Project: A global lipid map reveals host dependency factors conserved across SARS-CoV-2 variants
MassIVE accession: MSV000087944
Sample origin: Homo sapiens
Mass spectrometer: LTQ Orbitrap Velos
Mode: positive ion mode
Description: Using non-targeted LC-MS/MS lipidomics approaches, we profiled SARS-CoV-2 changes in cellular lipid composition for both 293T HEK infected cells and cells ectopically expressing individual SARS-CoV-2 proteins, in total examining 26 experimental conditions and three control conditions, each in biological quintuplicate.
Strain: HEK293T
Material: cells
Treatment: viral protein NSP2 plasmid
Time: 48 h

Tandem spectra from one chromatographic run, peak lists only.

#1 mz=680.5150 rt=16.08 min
186.078=15
185.077=30
184.074=100
184.049=2

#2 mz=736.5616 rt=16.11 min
718.519=9
716.137=5
595.473=19
518.252=5
404.472=6
318.768=5
311.259=13
305.249=5
264.024=6
196.834=5
187.778=4
184.074=100
173.808=5
169.135=5
150.974=5
146.013=5
104.107=35

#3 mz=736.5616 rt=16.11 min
719.506=11
718.620=62
707.754=1
679.029=3
678.289=30
676.536=1
663.596=3
638.784=1
596.330=2
595.510=100
594.103=1
581.529=2
570.577=3
551.552=5
550.609=4
550.007=2
483.484=2
463.032=3
434.365=4
425.257=2
372.196=2
341.317=5
340.380=6
339.273=4
311.039=2
258.201=1
185.116=1
184.010=18

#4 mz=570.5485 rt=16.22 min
514.665=3
328.390=13
281.302=1
272.337=100
225.211=49
223.220=2
207.238=4
186.208=2
184.161=1
157.173=1
152.960=2
151.189=3
123.124=5
121.042=4

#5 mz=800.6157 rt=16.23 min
797.850=4
741.447=13
713.495=76
712.489=73
617.454=100
616.499=8
595.475=18
570.542=4
560.250=4
544.341=4
473.418=4
470.262=9
462.260=6
461.255=14
460.250=13
459.248=8
423.186=7
389.735=4
339.288=6
336.033=3
312.242=3
276.339=4
234.196=4
211.205=7
201.194=3
184.074=20
146.982=45
110.085=4

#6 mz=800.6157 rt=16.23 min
782.447=2
781.531=6
741.477=100
740.662=12
739.737=1
713.476=45
712.522=65
646.535=1
617.426=14
601.608=1
570.614=5
569.531=3
511.264=3
462.341=2
461.305=12
460.272=19
459.249=9
231.062=3

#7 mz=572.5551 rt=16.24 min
498.523=9
497.562=16
330.404=4
329.347=16
328.392=8
274.300=21
273.284=100
272.294=83
255.262=21
254.284=17
227.257=4
226.182=40
225.172=50
208.178=5
207.237=5
172.213=4
164.127=4
153.159=5
151.076=6
150.142=6
149.111=9
137.054=8
136.049=9
135.089=17
125.040=4
123.118=8
122.116=4
121.150=7

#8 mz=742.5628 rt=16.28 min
733.625=3
725.630=4
724.831=16
723.861=3
707.709=2
686.776=7
684.564=5
683.535=28
667.041=3
654.522=2
618.607=5
616.881=3
606.639=2
605.771=4
581.942=2
577.440=3
570.608=28
559.531=2
474.354=2
463.294=4
461.293=4
403.431=2
390.337=2
372.357=2
358.280=4
267.095=2
211.152=3
184.047=100

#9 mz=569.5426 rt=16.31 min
513.509=6
509.326=2
496.342=1
495.549=13
459.315=1
329.371=3
299.326=2
283.296=3
281.341=3
272.254=1
271.304=100
225.219=52
173.221=2
171.207=1
164.185=1
163.195=3
157.202=2
153.177=5
151.164=4
149.131=10
137.175=5
135.059=15
129.090=1
125.100=2
123.162=5
121.107=4

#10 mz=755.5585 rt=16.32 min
609.943=2
588.951=2
584.179=2
570.549=56
466.279=2
457.067=2
413.206=2
408.349=2
387.231=2
387.143=2
359.330=2
346.338=3
305.826=2
272.298=4
261.162=2
253.904=2
250.870=2
225.223=3
185.078=14
184.074=100
151.910=2
111.118=2
98.061=2

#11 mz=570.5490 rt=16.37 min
554.315=2
497.700=9
496.667=8
329.404=6
328.351=11
273.300=49
272.317=100
255.314=15
254.297=24
226.188=21
225.182=50
207.246=5
173.203=2
172.219=4
163.192=5
153.150=3
151.155=4
150.101=4
149.111=9
138.141=2
137.140=6
136.079=4
135.140=12
125.159=4
124.104=2
123.141=6
122.069=3
121.117=8

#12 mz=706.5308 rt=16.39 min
186.078=11
185.077=28
184.074=100
184.053=3

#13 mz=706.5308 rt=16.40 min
186.010=14
185.009=30
184.013=100

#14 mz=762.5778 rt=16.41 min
746.070=3
744.517=7
727.478=3
726.378=6
719.576=14
704.537=60
701.661=5
674.710=4
635.916=7
622.373=3
621.492=100
577.543=26
576.887=6
563.561=43
550.451=30
527.293=5
492.483=4
491.394=7
488.393=5
484.495=4
476.324=11
467.706=4
466.352=5
457.275=4
452.439=9
450.305=4
417.372=3
184.071=27

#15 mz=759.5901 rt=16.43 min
741.729=56
741.066=37
728.891=30
726.514=20
716.602=100
705.708=18
704.582=31
700.732=63
699.435=45
635.541=49
618.572=100
617.624=20
581.938=14
576.198=13
575.511=23
574.627=51
573.499=24
572.744=46
504.566=17
486.061=17
481.423=17
447.381=33
445.319=41
433.378=64
313.341=33
283.025=20
195.051=26
184.118=13

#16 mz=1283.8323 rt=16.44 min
1266.043=4
1251.010=8
1247.759=21
1226.266=10
1225.639=84
1207.697=2
1205.591=5
1201.820=8
1167.595=5
1155.735=10
1113.838=6
1108.673=4
1087.682=100
1086.378=26
1059.058=3
1057.338=2
1019.552=7
945.396=7
931.540=2
915.318=1
912.793=7
825.276=2
726.678=7
559.417=2
543.464=6

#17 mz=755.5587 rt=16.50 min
755.558=8
706.256=3
631.324=3
570.548=59
550.444=3
396.414=2
368.152=3
353.143=4
346.334=5
327.328=2
299.257=3
225.223=5
225.074=3
222.013=5
188.219=2
185.078=12
184.074=100
181.034=2
135.117=3
129.873=2
112.903=2
100.033=2

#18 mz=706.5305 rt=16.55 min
186.078=12
185.077=27
184.104=2
184.074=100
125.000=1

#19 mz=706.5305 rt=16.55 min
565.506=1
185.986=14
185.006=34
183.996=100

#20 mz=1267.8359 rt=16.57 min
1267.849=74
1211.856=100
1210.766=82
1208.961=12
1191.767=82
1182.573=15
1179.787=6
1173.769=13
1169.495=12
1163.948=13
1152.941=9
1135.789=34
1103.285=6
1074.731=8
1024.575=25
1011.370=18
985.818=11
984.012=18
955.763=9
899.651=19
874.786=16
872.164=14
815.707=6
789.353=15
776.459=11
723.451=11
649.461=12
326.992=8

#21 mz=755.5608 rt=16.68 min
696.505=12
695.519=10
694.616=2
572.619=2
571.473=2
570.589=100
221.997=2
185.002=5
184.025=48

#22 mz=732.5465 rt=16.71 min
496.409=1
495.405=1
186.011=10
185.014=27
184.034=100

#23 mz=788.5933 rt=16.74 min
771.574=18
770.516=28
769.628=6
768.699=4
753.570=10
745.519=4
744.419=5
732.618=9
731.328=6
730.562=100
729.536=35
728.628=32
706.417=4
701.621=4
669.545=6
653.507=4
647.640=35
610.563=11
604.286=6
603.538=75
601.652=6
589.587=8
577.555=14
544.371=4
537.668=6
476.359=13
447.185=8
184.019=26

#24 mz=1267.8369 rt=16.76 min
1249.946=5
1234.334=3
1223.671=3
1211.878=47
1209.696=47
1153.627=40
1135.852=18
1097.741=81
1060.217=8
1047.743=8
1041.697=100
1040.219=19
1012.513=3
985.297=73
979.102=12
954.085=10
938.278=13
932.635=8
931.696=20
929.525=26
826.414=6
819.589=4
752.913=14
731.621=12
717.700=10
694.521=8
635.361=2
621.026=14

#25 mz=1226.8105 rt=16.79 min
1155.032=1
1154.398=4
1153.672=100
1152.900=33
1151.620=3
1097.641=70
1096.890=22
1095.604=2
1041.613=33
1040.866=12
1039.458=1
985.496=8
984.408=2
931.545=6
929.480=1
899.672=2
875.590=3
843.638=1
819.577=1
731.442=1
693.320=1

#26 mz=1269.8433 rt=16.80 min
1237.803=9
1225.112=11
1210.443=9
1098.656=17
1080.755=10
1043.691=23
1042.756=100
1041.949=61
1041.084=32
1039.942=10
1031.678=13
986.512=51
985.474=33
964.989=29
931.908=12
930.993=33
929.249=11
876.810=32
875.822=26
735.537=20
731.499=30
675.373=12
649.075=19
615.166=20
433.421=25
385.258=41
360.033=20
293.125=41

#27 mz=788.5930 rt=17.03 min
771.702=18
770.645=16
769.647=8
753.445=8
746.496=5
745.529=12
730.680=100
729.372=10
706.514=7
689.523=5
668.194=9
647.643=44
626.435=5
604.443=5
603.576=67
602.561=8
589.639=16
577.527=18
547.447=12
512.201=5
504.415=7
489.378=5
476.349=5
443.303=10
378.422=5
243.303=7
190.009=5
184.010=35

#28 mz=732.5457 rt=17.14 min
495.356=1
482.432=2
186.034=11
185.010=26
184.003=100

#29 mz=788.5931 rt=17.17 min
641.538=4
603.535=19
406.782=5
391.006=4
337.219=5
336.979=4
335.195=4
324.047=4
297.253=4
296.746=5
293.042=4
265.253=9
240.884=4
229.255=5
223.859=5
187.919=4
184.074=100
128.009=4

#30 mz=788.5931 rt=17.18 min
770.698=2
769.893=2
732.650=4
730.596=13
729.520=1
700.633=2
647.561=16
616.681=1
603.590=100
602.563=4
211.019=2
208.011=1
184.003=7

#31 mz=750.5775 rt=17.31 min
732.660=38
707.613=3
704.865=3
692.586=100
691.877=35
689.749=6
670.586=5
662.852=6
609.536=82
577.736=9
565.615=4
563.415=3
540.496=5
533.646=5
518.799=6
496.380=11
478.430=4
465.684=3
444.255=4
392.450=6
390.325=10
313.348=4
270.247=6
201.114=3
197.996=4
186.126=7
184.143=25
166.856=4

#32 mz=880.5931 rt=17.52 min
870.927=7
793.476=100
761.424=8
509.206=12
481.249=5
465.238=11
404.878=5
348.710=5
288.177=5
283.269=5
264.256=5
252.022=5
228.963=6
195.857=5
192.940=5
184.074=14
110.138=6
100.023=6

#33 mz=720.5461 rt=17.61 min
702.652=2
596.662=3
186.059=11
185.074=31
184.056=100

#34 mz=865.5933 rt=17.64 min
847.936=16
808.755=7
807.601=6
805.636=6
789.856=4
780.807=31
779.084=9
773.715=4
767.745=4
764.536=3
755.400=7
751.683=4
747.635=3
740.923=6
680.632=100
679.605=7
610.248=6
609.498=6
603.579=5
593.665=9
579.947=12
578.921=4
561.561=6
438.047=5
330.107=6
314.156=7
287.091=6
255.115=4

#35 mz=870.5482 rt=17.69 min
627.533=5
605.552=25
443.255=1
441.237=1
267.270=1
266.054=1
266.004=100
265.963=2
265.253=2
168.027=24
135.117=1
121.101=1
120.966=9
109.101=2
97.101=2
95.086=3

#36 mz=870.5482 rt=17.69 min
870.555=2
772.576=17
769.673=1
725.535=24
724.777=3
627.659=8
606.474=1
605.555=59
586.321=2
265.948=100

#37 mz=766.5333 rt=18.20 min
766.540=6
707.464=15
625.512=19
624.509=2
583.471=71
561.489=38
453.236=2
439.224=2
341.297=5
340.293=10
339.290=5
291.233=2
266.257=2
247.207=3
184.074=59
146.982=100
135.117=3
133.086=4
131.086=2
121.101=4
119.086=3
109.102=3
107.086=2
97.101=2
96.089=2
95.086=6
93.070=2
91.055=2

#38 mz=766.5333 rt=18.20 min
749.529=6
748.698=1
708.216=3
707.474=100
706.246=2
625.557=93
624.595=17
623.596=9
583.512=22
340.285=1
184.043=4

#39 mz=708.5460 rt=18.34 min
186.051=14
185.061=30
184.055=100

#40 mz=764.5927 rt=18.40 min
746.555=2
732.098=2
623.505=17
505.092=2
487.798=2
394.994=3
353.011=2
339.290=7
332.059=3
331.246=2
324.038=2
314.086=2
289.774=2
262.917=2
222.874=2
184.074=100
123.885=2
121.102=3
120.982=2
119.086=2
104.107=25
95.086=2
94.970=2

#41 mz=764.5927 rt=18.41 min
747.427=2
746.695=27
734.870=2
729.020=1
721.603=1
706.585=38
705.451=3
623.581=100
622.974=9
621.353=1
592.470=1
584.656=2
579.663=4
578.660=3
339.360=1
311.354=1
184.084=12

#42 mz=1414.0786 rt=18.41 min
1355.170=3
1354.466=2
891.646=5
890.598=6
889.754=2
832.751=1
792.704=1
722.606=6
721.550=14
720.525=8
708.549=57
707.548=100
706.548=59
705.295=1

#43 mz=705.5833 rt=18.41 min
525.818=1
434.742=1
401.347=1
332.687=1
329.972=1
318.657=2
306.904=1
186.079=11
185.078=28
184.074=100
165.072=1
153.010=1
126.166=2

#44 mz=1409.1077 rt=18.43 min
1349.804=1
889.697=100
888.765=13
887.760=2
886.757=2
830.637=3
809.568=2
791.719=2
720.593=11
717.704=4
707.264=3
706.629=83
705.862=6
704.733=3
703.726=60
703.091=9
685.659=4

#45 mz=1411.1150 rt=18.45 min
1393.131=2
1352.230=1
1182.655=1
892.441=2
891.656=62
890.633=100
889.566=53
888.218=2
831.633=1
810.771=1
809.693=2
722.618=5
721.702=9
720.637=4
718.576=4
717.596=2
708.569=39
707.601=79
706.656=60
705.624=34
704.641=61
703.600=35
687.708=2
686.620=4
685.741=3
626.741=2

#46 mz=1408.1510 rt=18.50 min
987.829=1
889.374=2
888.720=60
887.743=73
886.779=46
885.607=6
808.778=4
807.745=3
719.647=3
718.874=4
717.753=4
706.379=3
705.615=62
704.680=100
703.765=62
703.077=17
687.707=2
686.820=1
685.797=1
367.338=3

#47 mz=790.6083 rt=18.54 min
772.844=5
747.805=4
746.913=2
732.594=34
731.937=4
730.489=2
667.490=1
649.508=100
628.672=9
617.729=1
612.602=7
610.576=27
605.594=38
604.655=7
603.501=5
598.620=2
591.735=5
591.049=1
524.411=2
504.403=2
365.180=1
363.324=2
262.872=1
262.176=10
184.011=27

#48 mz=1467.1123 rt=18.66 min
1408.297=6
1407.218=2
918.680=3
917.725=4
916.809=6
915.595=3
857.787=1
749.648=5
748.683=16
747.658=11
746.799=6
735.654=36
734.664=88
733.681=100
732.656=47

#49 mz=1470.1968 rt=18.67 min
1411.110=2
921.687=2
916.701=1
915.688=100
914.990=20
913.860=1
856.589=1
835.679=1
752.647=4
746.633=10
738.614=71
736.659=1
735.658=1
733.617=2
732.596=92
720.644=2

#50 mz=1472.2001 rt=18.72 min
1454.453=2
1413.174=4
1289.116=2
1103.062=1
923.830=1
922.853=2
922.074=2
917.644=62
916.599=100
915.522=48
837.784=1
754.683=2
753.566=2
748.577=5
747.636=9
746.668=3
740.615=35
739.650=60
738.701=36
737.920=4
735.185=3
734.524=41
733.565=88
732.624=46
731.997=4
722.786=1
721.694=4
720.657=2

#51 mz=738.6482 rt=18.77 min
721.730=13
720.762=1
185.070=16
184.090=100
